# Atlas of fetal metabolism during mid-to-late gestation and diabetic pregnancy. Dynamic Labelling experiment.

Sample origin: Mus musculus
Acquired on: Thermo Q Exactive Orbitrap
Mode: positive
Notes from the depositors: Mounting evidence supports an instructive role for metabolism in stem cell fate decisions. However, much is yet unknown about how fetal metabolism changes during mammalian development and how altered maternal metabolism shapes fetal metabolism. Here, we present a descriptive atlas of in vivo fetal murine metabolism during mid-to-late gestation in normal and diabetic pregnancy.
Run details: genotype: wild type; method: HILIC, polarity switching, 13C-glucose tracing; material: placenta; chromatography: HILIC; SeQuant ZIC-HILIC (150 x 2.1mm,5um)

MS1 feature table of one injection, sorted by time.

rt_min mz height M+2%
1.88 101.0599 2.7e4 -
1.88 221.1531 2.5e4 -
1.94 137.0958 9.1e4 -
1.94 383.2165 8.2e4 -
1.94 169.1220 6.7e4 -
1.94 112.1163 5.2e4 -
1.94 211.1325 3.6e4 -
1.94 139.0751 3.3e4 -
1.94 157.0857 2.8e4 -
1.99 179.1427 8.0e4 -
1.99 122.0964 7.2e4 -
1.99 210.1485 6.9e4 -
1.99 183.1013 5.3e4 -
1.99 141.0907 4.8e4 -
1.99 213.1116 4.3e4 -
1.99 112.1082 4.1e4 -
1.99 227.1273 4.0e4 -
1.99 111.0442 2.3e4 -
1.99 182.1174 2.2e4 -
1.99 127.0753 1.5e4 -
2.04 186.1121 8.5e4 -
2.04 244.1538 7.7e4 -
2.04 104.0531 7.6e4 -
2.04 172.0965 7.6e4 -
2.04 267.1331 7.6e4 -
2.04 185.1170 6.5e4 -
2.04 160.1329 6.5e4 -
2.04 212.1033 5.3e4 -
2.04 202.1798 5.2e4 -
2.04 214.1432 5.0e4 -
2.04 316.2111 5.0e4 -
2.04 152.0704 5.0e4 -
2.04 228.1226 4.7e4 -
2.04 209.1170 4.6e4 -
2.04 126.0913 4.4e4 -
2.04 154.0860 4.3e4 -
2.04 143.1065 3.9e4 -
2.04 212.1273 3.8e4 -
2.04 213.1593 3.5e4 -
2.04 174.1487 3.5e4 -
2.04 137.0595 3.0e4 -
2.04 213.1228 3.0e4 -
2.04 173.0806 3.0e4 -
2.04 187.0962 2.5e4 -
2.04 155.0700 2.4e4 -
2.04 147.0801 2.1e4 -
2.04 281.1487 1.7e4 -
2.10 90.0917 7.0e4 -
2.10 142.0860 6.4e4 -
2.10 194.1173 5.2e4 -
2.10 186.1234 5.2e4 -
2.10 445.1635 3.8e4 -
2.10 125.1073 3.4e4 -
2.10 423.1812 2.0e4 -
2.15 174.0217 8.0e4 -
2.15 269.1600 2.6e4 -
2.15 177.0317 2.5e4 -
2.15 146.0720 2.0e4 -
2.15 231.1334 1.3e4 -
2.15 322.9091 8.0e3 -
2.20 251.0476 1.2e4 -
2.20 434.0371 1.1e4 -
2.20 84.0812 1.0e4 -
2.25 198.0522 4.8e4 -
2.25 222.0521 2.2e4 -
2.25 206.1385 8.7e3 -
2.25 705.5793 7.4e3 -
2.25 238.1431 7.1e3 -
2.25 168.1493 6.5e3 -
2.25 100.0396 6.1e3 -
2.31 208.1540 5.4e4 -
2.31 190.0495 5.0e4 -
2.31 112.1084 3.6e4 -
2.31 112.0508 3.0e4 -
2.31 134.0810 2.4e4 -
2.31 173.1282 1.6e4 -
2.31 151.0962 1.5e4 -
2.31 277.1173 1.0e4 -
2.31 256.0743 9.6e3 -
2.31 515.9855 8.3e3 -
2.31 191.1023 7.3e3 -
2.31 191.1105 7.2e3 -
2.31 240.1222 5.8e3 -
2.36 136.0616 9.1e4 -
2.36 176.0372 4.0e4 -
2.36 221.1693 3.6e4 -
2.36 102.0374 1.6e4 -
2.36 247.1071 1.4e4 -
2.36 509.1831 1.3e4 -
2.36 179.0474 1.2e4 -
2.36 402.0690 1.1e4 -
2.36 382.8755 1.1e4 -
2.36 206.0889 4.9e3 -
2.42 216.0658 5.1e3 -
2.42 112.1252 5.0e3 -
2.42 296.0981 5.0e3 -
2.47 86.0604 7.6e4 -
2.47 124.0868 3.5e4 -
2.52 112.1081 4.3e4 -
2.52 125.0707 3.5e4 -
2.52 131.0159 1.1e4 -
2.52 265.0786 6.6e3 -
2.52 228.0293 6.3e3 -
2.52 538.0104 4.7e3 -
2.58 130.0861 6.8e4 -
2.58 127.0501 3.5e4 -
2.58 161.0917 2.5e4 -
2.58 123.0641 1.6e4 -
2.58 396.9149 1.6e4 -
2.58 114.1188 1.6e4 -
2.58 112.1199 8.2e3 -
2.58 175.0473 8.0e3 -
2.58 125.0820 6.8e3 -
2.63 146.9800 4.4e4 -
2.63 80.0500 1.7e4 -
2.63 119.0604 1.5e4 -
2.63 177.0654 1.5e4 -
2.63 103.9558 1.3e4 -
2.63 108.0446 1.0e4 -
2.63 96.0447 8.6e3 -
2.63 156.1098 5.5e3 -
2.63 148.0965 5.2e3 -
2.63 138.0660 4.8e3 -
2.63 288.1433 4.2e3 -
2.69 102.0552 3.9e4 -
2.69 123.0486 2.9e4 -
2.69 121.9661 1.4e4 -
2.69 122.0601 7.2e3 -
2.69 154.0972 7.0e3 -
2.69 163.0750 5.5e3 -
2.69 518.8991 5.1e3 -
2.69 193.1078 4.9e3 -
2.74 170.0921 2.3e4 -
2.74 112.1186 9.6e3 -
2.74 663.4503 4.9e3 -
2.79 113.1092 2.4e4 -
2.79 220.1322 1.8e4 -
2.79 153.0591 1.0e4 -
2.79 244.1326 5.3e3 -
2.79 133.1009 4.7e3 -
2.79 278.9022 4.2e3 -
2.85 88.0761 7.8e4 -
2.85 112.1084 4.0e4 -
2.85 121.0396 2.6e4 -
2.85 261.1203 1.7e4 -
2.85 250.0926 1.2e4 -
2.85 170.0809 1.0e4 -
2.85 281.0039 8.3e3 -
2.85 208.1329 6.7e3 -
2.90 147.0761 3.8e4 -
2.90 139.0500 3.0e4 -
2.90 234.1524 1.8e4 -
2.90 122.0236 1.4e4 -
2.90 304.8986 1.3e4 -
2.90 113.1184 9.1e3 -
2.90 140.0340 8.7e3 -
2.90 100.0218 7.8e3 -
2.90 252.1082 6.7e3 -
2.90 406.2011 4.1e3 -
2.96 271.0738 3.2e4 -
2.96 134.0809 3.0e4 -
2.96 106.0865 2.5e4 -
2.96 253.1175 2.3e4 -
2.96 153.1020 6.7e3 -
2.96 280.1534 6.6e3 -
2.96 187.1437 6.6e3 -
2.96 300.1797 6.5e3 -
2.96 151.0863 5.0e3 -
3.02 168.0652 8.7e4 -
3.02 150.0547 6.7e4 12
3.02 146.0267 6.4e4 13
3.02 266.1379 4.9e4 -
3.02 154.0607 3.8e4 -
3.02 204.0323 2.0e4 -
3.02 221.0951 1.5e4 -
3.02 254.1014 1.4e4 -
3.02 117.0547 9.1e3 -
3.02 248.1275 7.8e3 -
3.02 167.0812 7.0e3 -
3.02 99.0443 6.8e3 -
3.02 182.0808 6.7e3 -
3.02 233.0914 6.1e3 -
3.02 305.0846 5.4e3 -
3.02 196.0801 5.0e3 -
3.02 227.1385 4.9e3 -
3.07 189.1230 9.1e4 -
3.07 206.1172 2.2e4 -
3.07 81.0175 2.0e4 -
3.07 294.1439 1.8e4 -
3.07 204.0862 1.7e4 -
3.07 160.0424 1.5e4 -
3.07 211.1049 1.1e4 -
3.07 288.1797 1.1e4 -
3.07 130.0650 1.0e4 -
3.07 158.0267 8.7e3 -
3.07 286.1025 7.1e3 -
3.07 262.1430 6.5e3 -
3.07 290.1953 5.6e3 -
3.07 209.1282 5.4e3 -
3.07 295.9717 4.8e3 -
3.12 206.0808 4.8e4 -
3.12 206.0478 4.3e4 -
3.12 244.1537 4.1e4 -
3.12 169.0605 3.2e4 -
3.12 377.1443 1.2e4 -
3.12 238.1067 1.0e4 -
3.12 188.0702 9.0e3 -
3.12 220.1282 8.6e3 -
3.12 346.2210 7.6e3 -
3.12 197.1533 6.4e3 -
3.12 190.1434 6.2e3 -
3.12 302.1102 6.1e3 -
3.12 319.1643 5.4e3 -
3.18 269.1600 1.9e4 -
3.18 113.0710 1.6e4 -
3.18 239.1020 1.6e4 -
3.18 280.1283 1.6e4 -
3.18 180.0876 1.4e4 -
3.18 251.1053 8.6e3 -
3.18 108.0810 7.8e3 -
3.18 175.0897 6.2e3 -
3.18 236.1123 5.2e3 -
3.18 252.1434 5.0e3 -
3.23 160.1329 4.1e4 -
3.23 113.0346 3.3e4 -
3.23 241.1149 1.7e4 -
3.23 312.1290 1.6e4 -
3.23 128.0705 1.6e4 -
3.23 283.1028 1.4e4 -
3.23 110.0967 1.3e4 -
3.23 247.1148 1.3e4 -
3.23 258.0732 1.2e4 -
3.23 292.0347 8.8e3 -
3.23 300.9272 8.3e3 -
3.23 313.9823 7.2e3 -
3.23 282.1415 4.9e3 -
3.23 270.1325 4.3e3 -
3.28 260.1598 4.9e4 -
3.28 134.0599 4.6e4 -
3.28 479.1902 1.4e4 -
3.28 208.0966 1.2e4 -
3.28 257.1204 9.9e3 -
3.28 217.0814 8.2e3 -
3.28 253.0925 5.5e3 -
3.28 276.1335 5.1e3 -
3.28 136.1119 4.9e3 -
3.28 232.1175 4.1e3 -
3.34 112.1083 4.5e4 -
3.34 85.0278 9.2e3 -
3.39 178.0529 1.4e4 -
3.39 257.1123 1.4e4 -
3.39 224.0731 1.1e4 -
3.39 269.1002 1.0e4 -
3.39 318.9377 9.6e3 -
3.39 310.1639 8.9e3 -
3.39 294.2053 4.3e3 -
3.45 112.1089 3.9e4 -
3.45 213.0300 2.2e4 -
3.45 372.0766 1.2e4 -
3.45 214.0684 1.2e4 -
3.45 245.0260 1.1e4 -
3.45 76.0398 4.6e3 -
3.50 132.0654 7.0e4 -
3.50 124.0392 2.7e4 -
3.50 174.0217 2.3e4 -
3.50 135.0302 2.1e4 -
3.50 302.1588 1.2e4 -
3.50 242.1124 7.8e3 -
3.50 125.0821 7.6e3 -
3.50 235.0119 7.0e3 -
3.50 193.1583 6.8e3 -
3.50 88.0397 6.3e3 -
3.50 678.2877 6.1e3 -
3.50 112.0992 5.9e3 -
3.55 202.1070 8.9e4 -
3.55 256.1172 6.5e4 -
3.55 139.0499 5.5e4 -
3.55 182.0557 3.6e4 -
3.55 184.0965 3.6e4 -
3.55 126.0661 3.0e4 -
3.55 74.0606 2.2e4 -
3.55 246.1136 1.5e4 -
3.55 258.1079 1.2e4 -
3.55 171.1376 9.6e3 -
3.55 268.1259 8.9e3 -
3.55 212.1271 8.5e3 -
3.55 218.1474 7.6e3 -
3.55 197.1280 6.8e3 -
3.55 112.1245 6.5e3 -
3.55 300.1433 5.1e3 -
3.61 162.9975 2.3e4 -
3.61 134.1174 9.6e3 -
3.61 237.1954 7.7e3 -
3.61 234.9818 7.6e3 -
3.66 90.0553 7.8e4 -
3.66 324.0906 2.1e4 -
3.66 245.0582 1.6e4 -
3.66 139.1227 1.4e4 -
3.66 156.0652 9.9e3 -
3.66 423.0827 9.7e3 -
3.66 283.1280 9.6e3 -
3.66 286.2732 7.2e3 -
3.66 155.0813 5.9e3 -
3.72 132.0654 9.4e4 -
3.72 274.1640 5.3e4 -
3.72 171.0761 4.2e4 -
3.72 152.0563 3.1e4 -
3.72 126.0218 2.7e4 -
3.72 175.1075 2.4e4 -
3.72 174.0757 1.8e4 -
3.72 211.9959 1.7e4 -
3.72 168.0321 1.4e4 -
3.72 391.9594 1.3e4 -
3.72 182.0478 1.2e4 -
3.72 137.0587 1.2e4 -
3.72 211.1689 1.1e4 -
3.72 143.1177 1.0e4 -
3.72 139.0421 1.0e4 -
3.72 329.0041 8.5e3 -
3.72 334.1580 8.3e3 -
3.72 218.0581 7.5e3 -
3.72 218.1099 7.2e3 -
3.72 420.3173 7.1e3 -
3.72 195.0964 6.8e3 -
3.72 118.0685 6.6e3 -
3.72 235.0744 6.3e3 -
3.77 300.2887 7.6e4 -
3.77 255.1444 5.9e4 -
3.77 245.1489 4.1e4 -
3.77 120.0759 3.3e4 -
3.77 302.3043 3.3e4 -
3.77 230.1380 3.2e4 -
3.77 245.0949 2.0e4 -
3.77 188.0373 2.0e4 -
3.77 190.0140 1.6e4 -
3.77 186.0758 1.1e4 -
3.77 140.0703 9.2e3 -
3.77 354.2092 8.0e3 -
3.82 176.0913 3.9e4 -
3.82 192.0862 3.3e4 -
3.82 192.1015 2.8e4 -
3.82 325.1530 1.5e4 -
3.82 200.0912 1.2e4 -
3.82 117.1023 8.0e3 -
3.82 380.1724 7.6e3 -
3.82 109.0415 5.4e3 -
3.87 158.1119 9.3e4 -
3.87 138.0547 8.6e4 -
3.87 146.1173 6.1e4 -
3.87 144.0654 5.9e4 -
3.87 166.0776 3.8e4 -
3.87 212.0863 3.4e4 -
3.87 146.0809 3.1e4 -
3.87 115.0633 2.8e4 -
3.87 111.0555 2.6e4 -
3.87 215.0478 2.4e4 -
3.87 631.8016 2.0e4 -
3.87 212.0745 1.6e4 -
3.87 255.1333 1.6e4 -
3.87 218.1272 1.5e4 -
3.87 149.0807 9.4e3 -
3.87 177.0542 8.3e3 -
3.93 158.1085 4.1e4 -
3.93 192.0686 2.8e4 -
3.93 141.1131 2.3e4 -
3.93 158.1280 2.0e4 -
3.93 214.0638 1.9e4 -
3.93 290.2681 1.4e4 -
3.93 278.1160 1.4e4 -
3.93 227.1019 1.4e4 -
3.93 163.0418 1.2e4 -
3.93 280.0958 1.1e4 -
3.93 248.0633 1.1e4 -
3.93 779.8523 9.6e3 -
3.93 401.2466 9.0e3 -
3.93 314.1782 7.4e3 -
3.93 72.0449 7.3e3 -
3.93 433.3297 7.1e3 -
3.98 298.1138 5.2e4 -
3.98 237.0864 4.4e4 -
3.98 212.1052 4.3e4 -
3.98 181.0524 2.8e4 -
3.98 159.0649 2.2e4 -
3.98 548.2948 1.8e4 -
3.98 150.0265 1.7e4 -
3.98 158.0969 1.7e4 -
3.98 328.1381 1.6e4 -
3.98 315.2267 1.5e4 -
3.98 180.0323 1.4e4 -
3.98 121.0647 1.3e4 -
3.98 170.0922 9.2e3 -
3.98 77.0383 8.2e3 -
4.04 190.0858 8.1e4 -
4.04 159.1144 4.9e4 -
4.04 167.0832 4.0e4 -
4.04 244.0631 2.1e4 -
4.04 119.0730 1.6e4 -
4.04 102.0467 1.6e4 -
4.04 404.2165 1.4e4 -
4.04 113.0347 1.3e4 -
